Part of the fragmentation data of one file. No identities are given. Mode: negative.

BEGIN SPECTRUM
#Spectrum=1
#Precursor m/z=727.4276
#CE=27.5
   ProductMz  abundance %
      59.013           39
      71.013            5
      78.958            4
     101.023            5
     169.123           38
     171.102          100
     209.118            4
     213.113            4
     241.145            3
     253.093            7
     277.217           44
     278.221            6
     709.413            6
     727.428           96
END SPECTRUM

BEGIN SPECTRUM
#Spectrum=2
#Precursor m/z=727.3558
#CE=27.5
   ProductMz  abundance %
      59.012           36
      61.987            8
      71.012           15
      73.028            5
      88.987           11
      89.023           10
      97.028            7
     101.023           10
     109.065           39
     113.023            9
     163.112           23
     171.102            7
     181.122            9
     195.138            8
     199.097            7
     201.112           21
     205.123           12
     207.102          100
     208.106            8
     209.118           10
     211.134            8
     223.133           75
     225.113           48
     235.081            8
     253.093           19
     289.181            7
     307.191            8
     309.205            5
     395.222            9
     413.233           21
     431.242            9
     443.193            7
     461.205           21
     649.323           36
     667.333           44
     668.338            8
END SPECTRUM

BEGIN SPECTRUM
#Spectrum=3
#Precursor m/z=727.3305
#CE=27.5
   ProductMz  abundance %
      59.013           43
      61.987           23
      71.013           47
      82.953           92
      83.024           47
      88.987           11
      89.023           19
      96.959           14
     101.023           24
     113.023           12
     125.023           18
     145.028           15
     169.013           11
     171.102           23
     197.118           12
     199.097           15
     201.113           28
     207.103           30
     209.118           29
     210.121            9
     211.133          100
     225.113           24
     227.129           20
     253.092           15
     293.212           64
     294.215           10
     301.000            9
     355.248           13
     357.264           10
     375.274           45
     397.136           17
     415.146           16
     433.260            9
     655.333           16
     667.396            9
     727.336           22
END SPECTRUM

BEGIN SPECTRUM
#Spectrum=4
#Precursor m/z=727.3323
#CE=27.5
   ProductMz  abundance %
      59.013           12
      61.987            4
      71.013            8
      89.023            4
      96.959            5
     123.008            5
     125.023           12
     169.013           17
     201.113           26
     209.118          100
     210.121            6
     227.128           22
     235.082            6
     253.093           11
     299.991           48
     300.999           33
     301.034            4
     302.002            3
     445.208           10
     463.050            5
     727.331           14
END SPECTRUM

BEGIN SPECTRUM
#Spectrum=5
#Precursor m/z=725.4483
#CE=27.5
   ProductMz  abundance %
      59.013            4
      83.049            4
     163.112            4
     183.138            4
     209.118          100
     210.121            5
     227.129           10
     253.093            7
     279.233           53
     280.237            5
     725.443            3
END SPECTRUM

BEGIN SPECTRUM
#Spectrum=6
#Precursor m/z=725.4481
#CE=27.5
   ProductMz  abundance %
      59.013            4
      71.012            3
      78.958            5
      83.049            5
     101.023            3
     152.995            7
     163.112            4
     171.102            4
     209.118          100
     210.121            6
     227.128           11
     235.083            4
     253.092            8
     279.233           94
     280.236            9
END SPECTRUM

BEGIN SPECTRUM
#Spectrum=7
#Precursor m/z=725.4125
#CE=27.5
   ProductMz  abundance %
      59.013           10
      71.013            8
      75.008            4
      78.958           15
     101.023            4
     125.096            4
     152.995           18
     167.106            5
     171.102           17
     185.118          100
     186.120            3
     201.113            3
     207.102            4
     209.118           33
     210.122            7
     211.135            6
     225.113            6
     227.129           10
     228.131            4
     253.092            9
     253.217            6
     277.217           44
     278.220           16
     279.233           15
     399.142            5
     453.153            7
     465.200            3
     471.166            8
     707.377            9
     725.411           58
END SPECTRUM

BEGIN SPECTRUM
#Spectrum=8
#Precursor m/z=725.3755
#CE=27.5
   ProductMz  abundance %
      59.013           10
      71.013            5
      89.023            3
     101.023            4
     111.081            4
     169.123            8
     195.138            6
     197.118          100
     198.121            5
     205.123            5
     223.134           51
     235.082            4
     253.093           11
     291.197           11
     309.207           28
     459.223            6
END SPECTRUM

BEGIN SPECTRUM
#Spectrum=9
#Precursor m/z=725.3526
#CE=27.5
   ProductMz  abundance %
      59.013           41
      61.987           17
      69.988           33
      71.013           17
      72.992            8
      75.008           14
      78.958           12
      87.007           10
      88.987           14
      96.959           22
     101.023           16
     113.024           10
     131.955            7
     161.044            7
     194.883            9
     209.118           89
     211.134          100
     227.129           14
     253.094           14
     371.206           13
     371.247           15
     400.131            8
     405.348            9
     445.206           10
     447.224           11
     503.348           10
     550.174            8
     725.349           13
END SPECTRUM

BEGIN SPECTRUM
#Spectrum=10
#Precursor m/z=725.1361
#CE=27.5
   ProductMz  abundance %
      59.012            4
      67.018            4
      69.033            4
      71.012            5
      95.013            9
      97.028            4
     107.013           21
     111.008            5
     123.008           28
     124.016            4
     125.023          100
     139.003            8
     140.010            8
     151.003            6
     166.997            7
     168.005           12
     169.013           96
     170.017            3
     173.045            4
     285.041            4
     403.104           10
     421.114           18
     555.114           27
     573.125           46
     574.129            6
     725.136           69
END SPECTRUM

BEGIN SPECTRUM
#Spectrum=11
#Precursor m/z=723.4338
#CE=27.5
   ProductMz  abundance %
      59.013            8
      71.013            6
      78.958           14
     101.023            5
     113.023            4
     152.995           18
     163.112            4
     165.128           10
     183.138           65
     207.102            3
     209.118           58
     210.121            5
     225.112            5
     227.128           13
     235.082            4
     253.092            7
     253.217            8
     277.217          100
     278.221           11
     463.213            4
     487.195           24
     488.199            4
     723.429           56
END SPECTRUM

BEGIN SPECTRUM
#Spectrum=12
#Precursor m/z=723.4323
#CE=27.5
   ProductMz  abundance %
      59.013            4
      71.013            3
      83.049            5
     163.112            4
     209.118          100
     210.121            5
     227.128           10
     253.093            9
     277.217           68
     278.221            7
END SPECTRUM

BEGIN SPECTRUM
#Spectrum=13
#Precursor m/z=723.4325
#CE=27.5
   ProductMz  abundance %
      59.012            5
      71.013            3
      83.049            6
     163.112            4
     209.118          100
     210.121            5
     227.128            8
     253.093            7
     277.217           45
     278.220            4
END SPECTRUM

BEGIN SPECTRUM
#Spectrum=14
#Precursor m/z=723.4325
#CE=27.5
   ProductMz  abundance %
      59.013            4
     101.023            3
     209.118           76
     210.121            4
     227.128            9
     235.082            5
     253.093            9
     277.217          100
     278.221            9
END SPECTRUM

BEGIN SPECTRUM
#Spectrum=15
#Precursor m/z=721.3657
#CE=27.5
   ProductMz  abundance %
      59.013           12
      61.987           16
      71.013           11
      80.964            5
      83.049            4
      87.007            4
      88.987            3
      89.023            6
      96.959            5
      97.028            4
      97.065            3
      99.008           17
     101.023            6
     123.008            4
     125.023            8
     125.096            7
     163.112           16
     169.014           15
     171.102            6
     181.123           20
     199.133           12
     207.102           26
     209.118           43
     210.121            5
     225.113           37
     227.128            4
     243.124           23
     255.066            3
     289.105            3
     300.998            4
     479.213            9
     569.127            6
     671.330            3
     689.339          100
     690.342           18
END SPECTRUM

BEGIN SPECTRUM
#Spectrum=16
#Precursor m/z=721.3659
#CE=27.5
   ProductMz  abundance %
      59.012           11
      61.987           97
      71.013           67
      72.992            4
      73.028            4
      80.964            5
      81.033            4
      83.049            8
      85.028            4
      89.023            7
      97.028            5
      99.008            5
     101.023            8
     109.065           11
     113.023            5
     125.024            8
     135.080            3
     163.112           14
     169.013            8
     171.101           20
     181.122            6
     185.117            4
     199.133           10
     201.113            9
     202.027            3
     207.102           32
     209.118          100
     210.121            7
     225.113           33
     227.128           14
     243.122            5
     253.092            8
     461.201            9
     671.327            5
     689.338           13
     721.375           15
END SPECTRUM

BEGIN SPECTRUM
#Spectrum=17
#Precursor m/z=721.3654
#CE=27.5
   ProductMz  abundance %
      59.013           22
      61.987           25
      71.013           76
      75.007            6
      79.956            7
      80.964           46
      83.049           12
      85.028            5
      89.023            9
      94.980            8
      97.028            8
     101.023           12
     109.065           11
     113.023            8
     125.023            8
     163.112           17
     164.986            9
     169.013            9
     171.101           16
     181.123           11
     199.134            9
     201.112            5
     207.102           32
     209.118          100
     210.121           12
     225.007           14
     225.112           37
     227.128           10
     243.124            7
     253.092           11
     273.170            9
     274.173            9
     301.001            6
     461.201            9
     499.305            5
     689.335           10
END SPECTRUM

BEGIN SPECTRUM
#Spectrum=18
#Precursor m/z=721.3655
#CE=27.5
   ProductMz  abundance %
      59.013           39
      61.987           13
      71.013           36
      72.992            3
      73.028            5
      78.958           11
      83.012            4
      85.028            9
      87.007            7
      89.023           28
      97.028            6
     101.023           21
     113.023           10
     119.034            8
     125.023           12
     152.995            5
     161.045            5
     169.013            4
     179.055            5
     207.102            4
     209.117           20
     211.133            6
     225.113            4
     235.080           12
     253.092            4
     263.202           66
     264.205            5
     277.216            4
     293.212            7
     305.087            5
     397.135          100
     398.138            8
     415.146           34
     697.745            3
END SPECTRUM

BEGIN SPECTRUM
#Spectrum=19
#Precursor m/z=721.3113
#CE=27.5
   ProductMz  abundance %
      61.987           12
      71.013           11
      78.985            7
      79.956           15
      80.964           91
      85.028            4
      87.008            4
      94.980           18
     101.023            3
     106.980            4
     122.975            4
     125.023            5
     134.975            5
     148.990            8
     152.985            7
     164.985           14
     206.997            4
     209.118            8
     211.134            5
     225.007           24
     721.310          100
END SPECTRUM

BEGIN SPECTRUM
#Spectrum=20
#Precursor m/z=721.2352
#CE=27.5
   ProductMz  abundance %
      59.013            6
      71.013            8
      95.013            4
     101.023            3
     107.013           14
     111.007            3
     123.008           20
     125.023           68
     139.003            5
     140.010            4
     149.023            5
     150.031           16
     151.003           10
     151.039            4
     165.055           11
     166.998            3
     168.006            6
     169.013           81
     170.017            4
     179.071            3
     181.049            8
     182.058            4
     183.029            9
     195.066            5
     196.073            3
     211.024            3
     245.008            3
     273.003            7
     301.000           11
     313.057           26
     327.073            8
     491.121            7
     493.134            4
     509.130           12
     510.138            3
     721.236          100
END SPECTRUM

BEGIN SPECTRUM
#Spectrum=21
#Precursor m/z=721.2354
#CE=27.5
   ProductMz  abundance %
      59.013            4
      71.013            6
      95.013            4
     101.023            3
     107.013            7
     111.008            8
     123.008           32
     124.016            5
     125.023           30
     127.003            4
     136.987            6
     137.023            3
     139.003           12
     140.011           13
     141.018            4
     150.031           10
     151.003            5
     165.055            6
     166.998            9
     168.006           24
     169.013           47
     177.040            3
     183.029            7
     210.017            3
     211.024           19
     225.039            6
     271.046           10
     285.061            9
     300.999            5
     329.052            3
     524.153           44
     525.159           11
     539.179            3
     579.171            3
     597.185            4
     721.236          100
END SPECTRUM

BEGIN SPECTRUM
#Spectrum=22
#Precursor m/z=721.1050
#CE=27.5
   ProductMz  abundance %
      59.013            4
      71.012            7
      85.028            6
      95.013            4
      96.959           30
     107.013            7
     113.023            8
     123.008           16
     125.023           51
     139.003            4
     140.010            3
     151.003           12
     166.998            4
     168.006            5
     169.013           61
     193.013           21
     211.024            5
     223.024            7
     265.036            5
     283.046           23
     285.039            3
     435.057          100
     436.060            9
     721.100            9
END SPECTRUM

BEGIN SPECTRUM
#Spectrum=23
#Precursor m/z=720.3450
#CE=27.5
   ProductMz  abundance %
      61.987          100
END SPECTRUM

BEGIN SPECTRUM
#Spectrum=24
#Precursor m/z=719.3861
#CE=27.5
   ProductMz  abundance %
      59.013            3
      83.049            4
     163.112            4
     209.118          100
     210.121            5
     227.128           10
     253.093           12
     273.171           77
     274.174            5
END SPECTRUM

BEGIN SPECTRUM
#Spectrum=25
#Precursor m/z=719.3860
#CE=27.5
   ProductMz  abundance %
      59.013            8
      61.987          100
      71.013            7
      78.958            3
      89.023            4
     101.023            5
     125.096            3
     169.123            4
     183.138            5
     185.118            6
     197.118           12
     199.133           23
     207.102           11
     209.118           10
     211.133           50
     212.137            3
     227.129           36
     235.082            3
     239.128           15
     253.093           12
     273.171           56
     274.174            3
     463.218            4
     719.397            3
END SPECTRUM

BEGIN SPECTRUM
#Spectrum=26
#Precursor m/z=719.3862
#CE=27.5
   ProductMz  abundance %
      59.013           16
      61.987           74
      71.013            6
      89.023            4
     101.023            5
     113.023            3
     169.123            7
     183.138            6
     197.118           92
     198.121            4
     199.133            9
     207.102            7
     209.117           12
     211.133          100
     212.136            4
     227.129           15
     235.082            5
     239.129           10
     253.092           12
     255.232            4
     273.171           25
     433.209            9
     447.226            6
END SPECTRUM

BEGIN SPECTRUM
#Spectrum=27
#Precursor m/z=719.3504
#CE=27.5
   ProductMz  abundance %
      59.013           13
      61.987            7
      71.012           11
      73.028            3
      80.964           10
      83.049            8
      85.028            3
      88.987            5
      89.023            6
      96.959            7
     101.023            8
     113.024            3
     123.008            3
     125.023            8
     163.112            6
     165.128            3
     169.014           10
     169.123           43
     197.118           56
     209.118          100
     210.121            6
     227.128           10
     253.093            8
     273.171           10
     301.000            5
     687.323           48
     688.325            7
     719.355           51
END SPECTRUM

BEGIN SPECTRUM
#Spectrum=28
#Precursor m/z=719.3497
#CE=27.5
   ProductMz  abundance %
      59.013            8
      61.987            6
      69.033            5
      71.013            7
      83.049            5
      89.023            4
     101.023            5
     161.096            4
     163.112            4
     165.128            4
     179.107            8
     197.118           83
     198.121            5
     209.118           67
     210.121            4
     227.128            5
     241.107            5
     253.092            4
     687.323          100
     688.328           17
     719.352           17
END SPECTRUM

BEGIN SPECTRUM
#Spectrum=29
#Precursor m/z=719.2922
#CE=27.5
   ProductMz  abundance %
      59.013           36
      61.987           13
      71.013           33
      73.028           10
      83.049            9
      85.028           13
      87.008            9
      89.023           16
      95.013           10
      96.959           15
     101.023           21
     113.023           18
     119.034            8
     123.008           15
     125.023           37
     139.075           13
     155.070          100
     160.016            9
     161.024            8
     161.044           11
     161.059            9
     169.013           40
     197.080           10
     209.117            7
     216.006           28
     217.014            9
     247.024           10
     283.097           18
     299.991            8
     300.999           30
     303.016           28
     311.092           29
     326.115           23
     341.138           21
     347.004           95
     348.007            8
END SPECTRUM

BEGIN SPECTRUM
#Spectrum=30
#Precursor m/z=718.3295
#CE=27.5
   ProductMz  abundance %
      61.987          100
END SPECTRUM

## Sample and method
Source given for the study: Triadica sebifera
Mass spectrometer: Q Exactive
Data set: Reference metabolome of Triadica sebifera, several tissues, redundant spectra removed
